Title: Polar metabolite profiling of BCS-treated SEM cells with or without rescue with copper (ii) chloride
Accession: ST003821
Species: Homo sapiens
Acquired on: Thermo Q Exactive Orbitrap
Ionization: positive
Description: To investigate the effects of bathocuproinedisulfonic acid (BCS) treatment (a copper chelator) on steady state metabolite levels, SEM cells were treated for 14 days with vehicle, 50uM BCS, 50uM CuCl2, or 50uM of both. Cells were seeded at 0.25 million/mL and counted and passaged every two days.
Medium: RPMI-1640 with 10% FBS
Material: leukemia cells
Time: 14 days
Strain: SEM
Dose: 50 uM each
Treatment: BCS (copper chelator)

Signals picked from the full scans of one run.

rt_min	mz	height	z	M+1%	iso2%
11.01	408.005	8.3e4	-	-	-
11.01	201.051	8.0e4	-	-	-
11.01	412.961	6.6e4	-	-	-
11.01	297.021	6.1e4	-	-	-
11.04	228.050	7.8e5	1	10	-
11.04	246.985	2.9e5	-	-	-
11.04	231.061	2.6e5	-	-	-
11.04	319.063	2.3e5	-	-	-
11.04	274.056	2.2e5	-	-	-
11.04	287.037	1.1e5	-	-	-
11.04	330.102	1.0e5	-	-	-
11.04	280.066	8.9e4	-	-	-
11.04	427.094	8.7e4	-	-	-
11.04	185.044	7.2e4	-	-	-
11.04	282.082	7.0e4	-	-	-
11.04	330.028	6.8e4	-	-	-
11.06	210.061	6.9e5	-	-	-
11.06	136.062	6.5e5	-	-	-
11.06	226.056	3.1e5	-	-	-
11.06	365.081	2.9e5	-	-	-
11.06	431.101	2.2e5	-	-	-
11.06	589.042	1.7e5	-	-	-
11.06	314.107	1.2e5	-	-	-
11.06	434.104	6.6e4	-	-	-
11.06	273.072	6.4e4	-	-	-
11.09	291.082	6.4e5	-	-	-
11.09	343.039	2.1e5	-	-	-
11.09	759.968	2.0e5	-	-	-
11.09	191.066	1.6e5	-	-	-
11.09	167.034	1.1e5	-	-	-
11.09	147.080	7.9e4	-	-	-
11.11	737.990	5.8e5	1	34	20
11.11	584.087	5.4e5	1	16	-
11.11	753.963	1.6e5	-	-	-
11.11	169.097	6.4e4	-	-	-
11.14	627.945	2.2e5	-	-	-
11.14	139.018	2.0e5	-	-	-
11.14	180.050	1.2e5	-	-	-
11.14	217.107	8.1e4	-	-	-
11.16	589.008	5.1e5	1	23	15
11.16	560.922	4.5e5	1	16	-
11.16	551.953	2.7e5	-	-	-
11.16	422.035	2.6e5	-	-	-
11.16	260.197	2.5e5	-	-	-
11.16	601.951	1.9e5	-	-	-
11.16	545.951	1.9e5	-	-	-
11.16	97.991	1.8e5	-	-	-
11.16	546.999	1.5e5	-	-	-
11.16	586.974	1.5e5	-	-	-
11.16	214.099	1.0e5	-	-	-
11.16	369.099	8.6e4	-	-	-
11.16	313.175	6.9e4	-	-	-
11.19	567.967	2.5e5	-	-	-
11.19	212.106	8.6e4	-	-	-
11.19	213.094	6.2e4	-	-	-
11.21	243.026	2.4e5	-	-	-
11.21	176.038	1.2e5	-	-	-
11.21	589.950	1.1e5	-	-	-
11.21	209.154	8.5e4	-	-	-
11.21	429.037	7.6e4	-	-	-
11.21	219.057	7.5e4	-	-	-
11.21	281.098	6.8e4	-	-	-
11.24	104.107	3.5e5	-	-	-
11.24	348.069	3.0e5	-	-	-
11.24	247.056	1.5e5	-	-	-
11.24	518.256	1.0e5	-	-	-
11.24	311.179	9.2e4	-	-	-
11.24	212.084	8.8e4	-	-	-
11.24	186.124	6.7e4	-	-	-
11.26	364.064	5.6e5	-	-	-
11.26	131.045	5.1e5	-	-	-
11.26	721.989	2.0e5	-	-	-
11.26	152.057	1.5e5	-	-	-
11.26	157.061	1.2e5	-	-	-
11.26	882.052	1.2e5	-	-	-
11.26	803.986	9.7e4	-	-	-
11.26	135.042	9.5e4	-	-	-
11.26	538.084	8.2e4	-	-	-
11.26	284.098	7.4e4	-	-	-
11.26	386.046	6.6e4	-	-	-
11.29	74.023	4.5e5	-	-	-
11.29	178.048	2.6e5	-	-	-
11.29	258.061	2.5e5	-	-	-
11.29	255.028	1.5e5	-	-	-
11.29	727.993	1.3e5	-	-	-
11.29	736.964	1.2e5	-	-	-
11.29	294.082	1.0e5	-	-	-
11.29	193.134	9.8e4	-	-	-
11.29	188.129	8.9e4	-	-	-
11.29	400.242	8.4e4	-	-	-
11.29	182.006	7.6e4	-	-	-
11.29	321.057	7.2e4	-	-	-
11.29	168.069	7.0e4	-	-	-
11.29	179.064	6.5e4	-	-	-
11.29	261.037	6.1e4	-	-	-
11.31	156.027	5.8e5	-	-	-
11.31	529.988	3.0e5	-	-	-
11.31	397.056	1.5e5	-	-	-
11.31	200.030	1.0e5	-	-	-
11.31	312.092	9.9e4	-	-	-
11.31	205.155	8.5e4	-	-	-
11.31	333.057	7.9e4	-	-	-
11.31	203.062	6.9e4	-	-	-
11.34	221.014	3.7e5	-	-	-
11.34	317.047	2.4e5	-	-	-
11.34	222.108	1.5e5	-	-	-
11.34	236.988	9.1e4	-	-	-
11.34	277.009	9.0e4	-	-	-
11.34	537.166	8.4e4	-	-	-
11.34	279.093	7.8e4	-	-	-
11.34	397.043	6.7e4	-	-	-
11.34	299.037	6.1e4	-	-	-
11.36	137.065	9.8e4	-	-	-
11.36	330.029	6.2e4	-	-	-
11.39	362.118	2.1e5	-	-	-
11.39	287.037	9.9e4	-	-	-
11.39	744.079	7.4e4	-	-	-
11.44	365.067	2.8e5	-	-	-
11.44	360.112	2.2e5	-	-	-
11.44	248.077	1.5e5	-	-	-
11.44	307.065	1.5e5	-	-	-
11.44	245.026	1.0e5	-	-	-
11.44	381.040	7.7e4	-	-	-
11.44	450.018	6.5e4	-	-	-
11.44	582.905	6.0e4	-	-	-
11.49	252.992	1.6e5	-	-	-
11.52	343.052	2.7e5	-	-	-
11.52	231.011	2.5e5	-	-	-
11.52	246.985	1.1e5	-	-	-
11.52	350.155	1.0e5	-	-	-
11.52	363.150	7.6e4	-	-	-
11.52	340.027	7.1e4	-	-	-
11.52	187.000	6.8e4	-	-	-
11.54	263.087	8.1e4	-	-	-
11.57	288.071	1.1e5	-	-	-
11.57	404.024	7.4e4	-	-	-
11.59	181.008	2.5e5	-	-	-
11.59	175.181	1.7e5	-	-	-
11.59	484.276	8.9e4	-	-	-
11.62	290.146	1.5e5	-	-	-
11.62	128.954	6.8e4	-	-	-
11.64	175.144	1.7e5	-	-	-
11.64	391.960	7.0e4	-	-	-
11.67	146.165	1.9e5	-	-	-
11.69	238.038	1.4e5	-	-	-
11.69	340.079	1.1e5	-	-	-
11.74	364.098	1.3e5	-	-	-
11.80	329.058	1.1e5	-	-	-
11.82	170.092	3.5e5	-	-	-
11.82	164.067	2.5e5	-	-	-
11.82	746.095	1.4e5	1	28	-
11.82	207.109	9.2e4	-	-	-
11.82	289.066	8.6e4	-	-	-
11.82	115.964	8.4e4	-	-	-
11.82	212.056	7.8e4	-	-	-
11.85	195.025	4.8e5	1	10	13
11.85	123.040	4.6e5	1	11	14
11.85	217.045	2.1e5	-	-	-
11.85	141.051	1.9e5	-	-	-
11.85	228.975	1.8e5	-	-	-
11.85	276.071	1.6e5	-	-	-
11.85	211.003	1.1e5	-	-	-
11.85	236.051	9.6e4	-	-	-
11.85	254.996	9.2e4	-	-	-
11.85	265.976	9.0e4	-	-	-
11.85	158.986	6.8e4	-	-	-
11.85	225.978	6.6e4	-	-	-
11.85	230.971	6.2e4	-	-	-
11.87	117.114	2.1e5	-	-	-
11.87	156.991	1.5e5	-	-	-
11.87	164.103	1.3e5	-	-	-
11.87	153.993	1.2e5	-	-	-
11.87	213.035	1.0e5	-	-	-
11.87	281.026	9.9e4	-	-	-
11.87	616.158	8.0e4	-	-	-
11.87	302.243	7.0e4	-	-	-
11.90	613.154	3.2e5	1	27	-
11.90	310.086	2.3e5	-	-	-
11.90	675.080	1.4e5	-	-	-
11.90	264.071	1.3e5	-	-	-
11.90	677.075	6.7e4	-	-	-
11.90	618.160	6.3e4	-	-	-
11.92	590.088	2.3e5	-	-	-
11.92	641.146	1.8e5	-	-	-
11.92	210.061	1.8e5	-	-	-
11.92	281.953	6.6e4	-	-	-
11.95	215.016	5.5e5	-	-	-
11.95	203.150	5.0e5	1	10	-
11.95	277.102	1.6e5	-	-	-
11.95	134.967	1.4e5	-	-	-
11.95	230.990	7.0e4	-	-	-
11.97	270.058	3.0e5	-	-	-
11.97	156.948	9.5e4	-	-	-
11.97	286.032	9.0e4	-	-	-
12.00	248.076	7.0e5	1	10	-
12.00	454.096	1.1e5	-	-	-
12.00	300.068	7.4e4	-	-	-
12.02	322.076	3.6e5	-	-	-
12.02	278.086	1.6e5	-	-	-
12.05	263.087	4.6e5	1	11	-
12.05	249.072	2.7e5	-	-	-
12.05	245.077	2.0e5	-	-	-
12.05	280.066	1.5e5	-	-	-
12.05	201.040	1.0e5	-	-	-
12.05	388.086	7.0e4	-	-	-
12.07	262.888	1.2e5	-	-	-
12.07	215.081	9.2e4	-	-	-
12.07	271.054	6.9e4	-	-	-
12.10	142.939	3.8e5	-	-	-
12.10	164.920	1.8e5	-	-	-
12.12	285.021	6.6e4	-	-	-
12.18	502.002	2.6e5	-	-	-
12.20	444.030	5.6e5	1	13	-
12.20	484.975	3.9e5	-	-	-
12.20	466.012	1.3e5	-	-	-
12.20	506.958	1.0e5	-	-	-
12.20	547.972	8.5e4	-	-	-
12.23	506.941	1.6e5	1	32	-
12.23	524.955	6.7e4	-	-	-
12.25	128.954	1.1e5	-	-	-
12.25	310.008	8.4e4	-	-	-
12.33	175.180	1.7e5	-	-	-
12.33	286.053	6.0e4	-	-	-
12.35	384.966	1.4e5	-	-	-
12.35	264.072	6.5e4	-	-	-
12.35	231.011	6.0e4	-	-	-
12.38	389.031	5.4e5	1	15	-
12.38	384.076	4.1e5	1	14	-
12.38	362.984	2.5e5	-	-	-
12.38	440.961	8.9e4	-	-	-
12.38	411.013	7.9e4	-	-	-
12.38	152.056	7.0e4	-	-	-
12.38	405.005	6.6e4	-	-	-
12.40	341.002	3.8e5	-	-	-
12.40	606.083	2.4e5	1	28	-
12.40	628.062	6.5e4	-	-	-
12.40	426.965	6.1e4	-	-	-
12.43	400.968	1.1e5	-	-	-
12.43	259.939	9.6e4	-	-	-
12.43	617.818	6.9e4	-	-	-
12.43	304.023	6.3e4	-	-	-
12.43	322.033	6.3e4	-	-	-
12.45	320.000	1.3e5	-	-	-
12.45	464.939	1.0e5	-	-	-
12.45	284.991	9.5e4	-	-	-
12.45	296.984	7.5e4	-	-	-
12.48	243.965	6.4e5	1	8	-
12.48	250.051	1.3e5	-	-	-
12.48	505.958	1.1e5	-	-	-
12.48	371.012	9.7e4	-	-	-
12.48	235.092	9.4e4	-	-	-
12.48	483.972	6.6e4	-	-	-
12.51	483.991	3.0e5	-	-	-
12.51	263.016	1.5e5	-	-	-
12.51	241.034	1.1e5	-	-	-
12.51	258.061	1.0e5	-	-	-
12.51	618.069	9.1e4	-	-	-
12.53	188.176	5.5e5	-	-	-
12.53	270.148	3.9e5	-	-	-
12.53	706.078	6.2e4	-	-	-
12.58	353.002	1.1e5	-	-	-
12.61	539.163	1.4e5	-	-	-
12.61	372.037	7.0e4	-	-	-
12.63	350.056	2.8e5	-	-	-
12.63	289.066	1.4e5	-	-	-
12.63	288.082	1.4e5	-	-	-
12.63	159.040	1.2e5	-	-	-
12.63	351.150	1.0e5	-	-	-
12.63	364.145	9.1e4	-	-	-
12.63	611.175	8.8e4	-	-	-
12.63	245.077	6.8e4	-	-	-
12.68	189.160	4.3e5	1	11	-
12.78	424.101	2.2e5	-	-	-
12.78	142.948	9.9e4	-	-	-
12.81	547.080	1.9e5	1	30	-
12.84	115.087	2.0e5	-	-	-
12.86	116.071	7.2e5	1	6	-
12.89	369.248	1.6e5	-	-	-
12.91	272.022	1.0e5	-	-	-
12.94	300.053	8.5e4	-	-	-
13.01	405.026	2.0e5	-	-	-
13.01	621.564	7.9e4	-	-	-
13.04	400.070	1.5e5	-	-	-
13.04	377.031	6.4e4	-	-	-
13.06	706.221	7.0e4	-	-	-
13.06	709.643	6.6e4	-	-	-
13.06	621.189	6.2e4	-	-	-
13.12	545.981	2.6e5	-	-	-
13.12	562.991	8.5e4	-	-	-
13.12	567.945	7.3e4	-	-	-
13.12	581.002	6.1e4	-	-	-
13.14	563.975	6.8e5	1	25	15
13.14	545.966	2.3e5	1	29	25
13.14	561.941	1.6e5	-	-	-
13.14	585.958	1.3e5	-	-	-
13.14	586.992	1.1e5	-	-	-
13.14	576.918	8.3e4	-	-	-
13.14	405.008	6.8e4	-	-	-
13.14	583.924	6.7e4	-	-	-
13.19	144.102	3.8e5	1	8	-
13.19	243.158	7.5e4	-	-	-
13.22	152.057	1.8e5	-	-	-
13.22	157.170	1.7e5	-	-	-
13.22	160.076	1.6e5	-	-	-
13.22	164.091	1.4e5	-	-	-
13.22	617.943	1.2e5	-	-	-
13.24	709.929	1.7e5	-	-	-
13.27	171.102	6.3e4	-	-	-
13.29	377.117	1.3e5	-	-	-
13.29	399.099	1.2e5	-	-	-
13.34	257.029	9.5e4	-	-	-
13.37	279.010	4.6e5	1	14	-
13.40	617.818	6.7e4	-	-	-
13.42	157.080	1.9e5	-	-	-
13.47	618.194	8.2e4	-	-	-
13.50	118.079	7.2e5	-	-	-
13.50	164.085	3.0e5	-	-	-
13.63	988.818	1.1e5	-	-	-
13.65	988.582	1.7e5	-	-	-
13.65	933.718	9.8e4	-	-	-
13.68	988.759	1.7e5	-	-	-
13.68	988.701	1.3e5	-	-	-
13.68	988.464	1.2e5	-	-	-
13.70	988.641	2.2e5	-	-	-
13.70	988.935	1.0e5	-	-	-
13.70	933.664	8.1e4	-	-	-
13.73	988.523	1.6e5	-	-	-
13.78	988.877	1.6e5	-	-	-
13.78	618.193	6.5e4	-	-	-
13.80	933.941	6.4e4	-	-	-
13.83	710.359	8.9e4	-	-	-
13.88	171.101	6.8e4	-	-	-
13.91	246.181	4.0e5	1	12	-
13.91	360.032	2.5e5	-	-	-
13.91	366.039	1.9e5	-	-	-
13.91	110.071	1.8e5	-	-	-
13.91	276.071	8.2e4	-	-	-
13.91	367.133	6.4e4	-	-	-
13.93	304.065	2.1e5	-	-	-
13.93	154.130	1.3e5	-	-	-
13.93	191.077	8.8e4	-	-	-
13.93	194.045	6.4e4	-	-	-
13.96	154.124	4.9e5	-	-	-
13.96	136.100	2.5e5	-	-	-
13.96	84.081	1.1e5	-	-	-
13.96	286.055	6.2e4	-	-	-
13.98	177.109	2.5e5	-	-	-
13.98	90.094	1.9e5	-	-	-
13.98	621.565	9.4e4	-	-	-
13.98	366.213	8.6e4	-	-	-
13.98	828.085	8.4e4	-	-	-
13.98	155.134	6.6e4	-	-	-
14.01	199.091	2.1e5	-	-	-
14.01	169.094	8.5e4	-	-	-
14.03	371.059	6.5e4	-	-	-
14.06	714.722	1.3e5	-	-	-
14.08	714.555	1.3e5	-	-	-
14.08	779.421	7.4e4	-	-	-
14.08	779.512	6.8e4	-	-	-
14.13	709.786	1.2e5	-	-	-
14.13	714.471	9.4e4	3	140	-
14.18	714.638	1.3e5	3	72	-
14.26	621.189	8.4e4	-	-	-
14.31	709.786	1.3e5	-	-	-
14.34	400.886	9.4e4	-	-	-
14.34	779.604	6.1e4	-	-	-
14.36	175.107	8.9e4	-	-	-
14.36	828.252	8.1e4	-	-	-
14.36	274.944	6.2e4	-	-	-
14.39	70.065	2.0e5	-	-	-
14.39	185.118	1.6e5	-	-	-
14.39	712.358	1.2e5	-	-	-
14.41	75.075	8.5e4	-	-	-
14.41	712.073	7.2e4	-	-	-
14.44	621.315	1.1e5	-	-	-
14.44	171.102	7.5e4	-	-	-
14.44	710.359	7.4e4	-	-	-
14.44	142.123	7.2e4	-	-	-
14.46	175.111	4.9e5	-	-	-
14.46	138.105	2.8e5	-	-	-
14.46	175.109	2.7e5	-	-	-
14.46	70.065	2.5e5	-	-	-
14.46	253.096	1.8e5	-	-	-
14.46	157.108	1.3e5	-	-	-
14.46	175.131	1.2e5	-	-	-
14.46	712.501	7.4e4	-	-	-
14.49	175.127	5.5e5	-	-	-
14.49	167.104	2.3e5	-	-	-
14.49	710.216	1.1e5	-	-	-
14.49	87.044	6.0e4	-	-	-
14.51	130.097	6.3e5	1	7	-
14.51	386.205	7.5e4	-	-	-
14.51	195.138	6.2e4	-	-	-
14.54	197.101	7.8e5	1	9	-
14.54	218.186	6.2e5	1	13	-
14.54	175.125	3.8e5	-	-	-
14.54	207.109	3.5e5	-	-	-
14.54	219.083	3.0e5	-	-	-
14.54	179.091	1.1e5	-	-	-
14.54	238.115	9.5e4	-	-	-
